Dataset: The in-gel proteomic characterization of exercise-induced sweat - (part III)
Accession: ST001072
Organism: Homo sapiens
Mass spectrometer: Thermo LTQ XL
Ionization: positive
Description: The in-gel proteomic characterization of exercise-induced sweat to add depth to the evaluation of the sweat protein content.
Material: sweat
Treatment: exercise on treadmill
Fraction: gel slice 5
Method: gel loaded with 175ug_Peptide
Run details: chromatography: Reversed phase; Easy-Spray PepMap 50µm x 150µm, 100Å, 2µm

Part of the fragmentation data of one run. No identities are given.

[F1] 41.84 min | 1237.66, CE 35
Intense, 30-100%: 1037.60
Moderate, 5-30%: 1020.55 1220.76 699.36 1219.77 891.47 1073.67 571.36 810.49 1219.08 1019.41
Faint, 0-5%: 728.40 1091.47 909.53 874.51 649.39 664.29 614.43 711.36 1056.40 796.39 1201.78

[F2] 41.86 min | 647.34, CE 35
Intense, 30-100%: 629.23 637.82 628.39 582.38 534.18 630.31
Moderate, 5-30%: 573.50 638.52 560.29 564.30 542.64 603.10 583.25 533.23 515.91 565.02 612.08 627.07 554.00 523.97 610.89 561.56

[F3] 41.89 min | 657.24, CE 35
Intense, 30-100%: 366.19 204.00 639.15
Moderate, 5-30%: 638.33 274.25 647.31 563.04 536.88 292.18 620.86 635.80 640.32 648.02 611.06 291.58 629.91 543.40 535.03 564.06 613.03
Faint, 0-5%: 561.86 365.59

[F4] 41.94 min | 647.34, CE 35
Intense, 30-100%: 629.31 628.56 582.49 534.05 638.18
Moderate, 5-30%: 564.47 630.32 559.96 532.82 611.22 553.01 624.91 524.07 637.26 602.97 527.17 626.68 573.62 553.99 603.69 639.09 627.33

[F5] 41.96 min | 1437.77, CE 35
Intense, 30-100%: 1037.58
Moderate, 5-30%: 1420.68 1419.71 1020.59 699.48 1237.66 891.42 1339.92 810.40 1150.76 1401.74 1019.47 1242.80 1324.71 1340.57
Faint, 0-5%: 728.49 571.31 614.14 649.26 874.50 1407.75 1291.50

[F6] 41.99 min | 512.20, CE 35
Intense, 30-100%: 204.04 493.99 366.13 494.95 493.31 167.95
Moderate, 5-30%: 186.11 476.36 492.32 468.10 511.83 469.07 418.00 452.70 467.33 466.23 365.36 484.03 419.01 453.95 482.77 455.03

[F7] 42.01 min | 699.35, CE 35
Intense, 30-100%: 553.38 508.17 681.42 536.22 664.31 682.46 571.25 680.71 407.33 491.02 388.92 554.37 424.27
Moderate, 5-30%: 310.11 390.17 262.20 535.29 605.03 552.74 507.39 525.24 678.84

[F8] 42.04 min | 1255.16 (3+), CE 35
Intense, 30-100%: 1107.62 1108.65
Moderate, 5-30%: 749.36 1089.54 862.35 880.33 1090.58 767.34 863.50 1008.42 1237.61 699.27 636.21 1616.81 1554.09 1236.64
Faint, 0-5%: 1009.53 750.49 586.19 881.52 835.35 768.41

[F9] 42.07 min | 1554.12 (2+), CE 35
Intense, 30-100%: 1408.88 1761.74 1615.68 1762.82 1616.67 1335.67 1536.68
Moderate, 5-30%: 1327.32 657.05 1226.32 1481.27 1981.93 1254.94 1408.20 1725.65 1818.84 1153.10 1039.45 1055.46 1072.17 689.98 1510.76

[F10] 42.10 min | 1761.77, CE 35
Intense, 30-100%: 1615.73 1049.58
Moderate, 5-30%: 1495.66 903.50 1717.91 1615.02 1743.86 1571.76 1395.67 1412.55 1597.93 783.43 1717.16
Faint, 0-5%: 1451.64 1699.70 1725.51 1031.42 1597.17 1494.86 1743.23

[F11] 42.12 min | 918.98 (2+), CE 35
Intense, 30-100%: 1059.62 1346.69 1060.61
Moderate, 5-30%: 1347.71 787.22 1259.82 1037.50 900.20 800.51 896.79 901.55 1042.61 1172.76 897.60 772.48 1459.83 900.95 378.07 931.55 730.42 1527.87 1260.81

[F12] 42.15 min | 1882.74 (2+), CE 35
Intense, 30-100%: 1590.59 1441.37 1496.00 1802.18 1736.18 1662.51 1759.74 1752.54
Moderate, 5-30%: 1302.87 1553.56 1704.07 1327.65 1413.06 1253.61 1041.77 1842.90 1818.16 1675.61 1626.28 1086.67 1585.54 607.91
